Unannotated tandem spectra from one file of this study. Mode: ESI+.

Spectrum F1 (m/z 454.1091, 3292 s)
mz | rel. int.
454.1091 | 100
313.1744 | 10
314.1531 | 3
